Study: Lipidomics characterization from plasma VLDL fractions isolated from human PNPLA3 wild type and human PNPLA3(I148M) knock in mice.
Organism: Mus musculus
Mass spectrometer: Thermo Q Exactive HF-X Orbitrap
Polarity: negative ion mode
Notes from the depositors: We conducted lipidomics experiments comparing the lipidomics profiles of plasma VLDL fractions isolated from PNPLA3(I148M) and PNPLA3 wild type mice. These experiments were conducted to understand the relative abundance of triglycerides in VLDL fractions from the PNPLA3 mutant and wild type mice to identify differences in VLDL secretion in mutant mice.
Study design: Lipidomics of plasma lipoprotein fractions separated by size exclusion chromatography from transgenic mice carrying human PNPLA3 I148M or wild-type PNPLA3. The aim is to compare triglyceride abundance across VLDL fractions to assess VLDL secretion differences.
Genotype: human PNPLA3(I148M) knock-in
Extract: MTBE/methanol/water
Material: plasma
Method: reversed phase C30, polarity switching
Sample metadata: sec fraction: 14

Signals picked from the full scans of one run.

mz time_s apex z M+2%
315.1424 1425 9.8e4 - -
551.5412 1425 9.3e4 - -
565.5570 1425 9.3e4 - -
300.9761 1425 8.9e4 - -
710.6512 1425 8.2e4 - -
253.0891 1425 1.1e5 - -
508.8942 1425 9.4e4 - -
294.9533 1425 9.3e4 - -
570.5169 1425 8.0e4 - -
556.8719 1426 7.4e4 - -
386.1300 1427 1.4e5 - -
586.8380 1427 1.1e5 - -
317.9656 1427 1.1e5 - -
244.1066 1427 9.5e4 - -
456.8983 1427 9.4e4 - -
200.9190 1427 8.9e4 - -
257.1257 1427 8.6e4 - -
920.9536 1427 7.9e4 - -
341.1082 1427 7.0e4 - -
323.0361 1428 6.3e4 - -
458.8948 1429 7.7e4 - -
467.9480 1430 1.1e5 - -
625.5774 1430 1.1e5 - -
367.9070 1430 1.1e5 - -
304.1266 1430 6.9e4 - -
421.9423 1430 5.3e4 - -
507.2077 1431 2.0e5 - -
471.1466 1431 9.0e4 - -
840.9461 1431 8.8e4 - -
427.1066 1431 6.4e4 - -
588.8355 1432 9.4e4 - -
362.9416 1432 7.3e4 - -
224.8059 1432 1.9e5 - -
232.9318 1432 1.5e5 - -
331.1129 1432 1.3e5 - -
500.9065 1432 1.2e5 - -
713.6207 1432 1.1e5 - -
514.9217 1432 9.9e4 - -
521.9149 1432 9.2e4 - -
466.9450 1432 8.3e4 - -
584.9067 1432 8.3e4 - -
294.1795 1433 1.4e5 - -
325.0340 1433 9.8e4 - -
511.4742 1433 9.2e4 - -
439.8889 1434 1.2e5 - -
229.9375 1434 9.7e4 - -
852.9645 1434 8.9e4 - -
257.1255 1434 8.0e4 - -
341.1584 1434 7.2e4 - -
262.9895 1435 1.2e5 - -
542.8550 1435 7.5e4 - -
399.9602 1436 9.5e4 - -
327.0929 1436 7.7e4 - -
229.1079 1436 7.4e4 - -
204.9701 1436 6.8e4 - -
529.4721 1437 1.1e5 - -
213.0991 1438 1.1e5 - -
544.9669 1438 1.1e5 - -
570.5173 1438 9.7e4 - -
361.1485 1438 9.6e4 - -
456.8984 1438 9.2e4 - -
702.5881 1438 7.9e4 - -
579.5731 1438 6.6e4 - -
358.0872 1439 1.0e5 - -
454.4355 1439 9.5e4 - -
357.2281 1439 6.0e4 - -
427.1564 1439 1.2e5 - -
468.4511 1439 8.3e4 - -
586.8381 1439 6.2e4 - -
267.0106 1440 1.0e5 - -
375.1642 1440 9.9e4 - -
400.1090 1440 8.2e4 - -
315.1424 1440 7.7e4 - -
243.1028 1441 1.0e5 - -
606.8492 1441 9.2e4 - -
285.9674 1441 8.4e4 - -
840.9454 1441 7.9e4 - -
383.1189 1441 6.7e4 - -
239.1294 1441 6.7e4 - -
269.1400 1442 1.0e5 - -
327.0927 1442 9.9e4 - -
472.9363 1442 9.7e4 - -
333.9385 1442 8.9e4 - -
248.9386 1443 1.7e5 - -
257.9395 1443 1.2e5 - -
539.5048 1443 7.4e4 - -
202.9178 1443 7.4e4 - -
224.8093 1444 1.6e5 - -
514.4548 1444 1.3e5 - -
394.9762 1444 7.7e4 - -
301.5244 1446 8.1e4 - -
249.1176 1446 1.3e5 - -
297.1533 1446 7.6e4 - -
250.1592 1447 1.2e5 - -
556.8716 1447 9.7e4 - -
266.9103 1447 9.2e4 - -
247.7960 1447 8.3e4 - -
604.8508 1447 8.3e4 - -
696.6590 1448 1.3e5 - -
253.0890 1448 1.1e5 - -
644.9610 1448 6.8e4 - -
236.1056 1449 9.6e4 - -
341.1084 1449 7.0e4 - -
736.5850 1450 1.2e5 - -
779.7506 1450 1.1e5 - -
456.8979 1450 8.3e4 - -
257.1255 1451 1.2e5 - -
510.8822 1451 9.3e4 - -
758.9439 1451 9.0e4 - -
248.8281 1452 1.2e5 - -
428.1018 1452 1.1e5 - -
542.4862 1452 8.6e4 - -
514.9214 1453 1.3e5 - -
511.4737 1453 9.1e4 - -
586.9034 1454 9.2e4 - -
752.7209 1454 8.3e4 - -
300.9764 1454 7.6e4 - -
727.6019 1454 6.6e4 - -
208.0495 1454 6.2e4 - -
241.0946 1455 1.3e5 - -
362.8761 1455 1.1e5 - -
201.1132 1455 6.5e4 - -
243.0603 1456 1.3e5 - -
713.6213 1456 1.2e5 - -
508.8942 1456 1.1e5 - -
249.0230 1456 1.0e5 - -
248.8303 1456 1.0e5 - -
344.0910 1456 9.2e4 - -
414.1249 1457 1.3e5 - -
315.1424 1457 8.5e4 - -
367.9071 1458 1.3e5 - -
384.0836 1458 1.3e5 - -
315.0828 1458 1.1e5 - -
378.9186 1458 9.1e4 - -
625.5771 1458 7.9e4 - -
542.8551 1458 7.5e4 - -
490.9626 1458 7.2e4 - -
230.0413 1459 1.0e5 - -
492.8562 1459 7.4e4 - -
202.9179 1459 7.3e4 - -
401.9255 1459 5.3e4 - -
264.9344 1460 1.2e5 - -
500.9064 1460 1.1e5 - -
510.8820 1460 8.9e4 - -
314.1090 1460 1.0e5 - -
294.9534 1460 9.9e4 - -
386.1298 1460 9.4e4 - -
458.3922 1460 8.6e4 - -
249.1497 1460 7.6e4 - -
578.8704 1460 6.8e4 - -
303.1316 1460 6.8e4 - -
346.8721 1461 1.2e5 - -
472.9365 1461 1.0e5 - -
702.5886 1463 9.7e4 - -
920.9531 1463 8.6e4 - -
228.9818 1463 7.0e4 - -
229.1085 1463 6.8e4 - -
756.9458 1464 1.1e5 - -
588.8355 1464 9.0e4 - -
219.0984 1464 8.5e4 - -
779.7495 1465 9.7e4 - -
727.6495 1465 8.4e4 - -
313.0465 1466 1.1e5 - -
840.9454 1466 1.0e5 - -
267.0104 1466 8.6e4 - -
399.9603 1466 7.3e4 - -
248.7302 1467 1.3e5 - -
551.5418 1467 1.0e5 - -
613.5666 1467 7.6e4 - -
529.4721 1467 7.5e4 - -
400.1091 1467 7.2e4 - -
440.4196 1467 8.3e4 - -
310.9311 1468 1.3e5 - -
439.8887 1468 7.6e4 - -
456.8978 1468 7.3e4 - -
446.9060 1468 7.0e4 - -
212.9107 1468 6.1e4 - -
227.1151 1469 7.1e4 - -
748.6208 1469 6.2e4 - -
375.1639 1470 9.8e4 - -
485.1613 1470 8.0e4 - -
852.9646 1471 1.0e5 - -
454.4358 1471 8.3e4 - -
532.9315 1471 6.7e4 - -
200.9190 1472 1.1e5 - -
386.1300 1472 1.0e5 - -
468.4510 1472 1.0e5 - -
250.9643 1472 9.0e4 - -
224.8050 1473 1.8e5 - -
287.0695 1473 1.3e5 - -
510.8820 1473 1.2e5 - -
276.1038 1473 1.0e5 - -
724.6904 1473 9.2e4 - -
508.8939 1473 6.9e4 - -
772.9586 1474 1.3e5 - -
472.9357 1474 1.1e5 - -
466.9445 1474 8.9e4 - -
401.9256 1474 7.9e4 - -
300.9764 1474 7.0e4 - -
229.0504 1474 1.2e5 - -
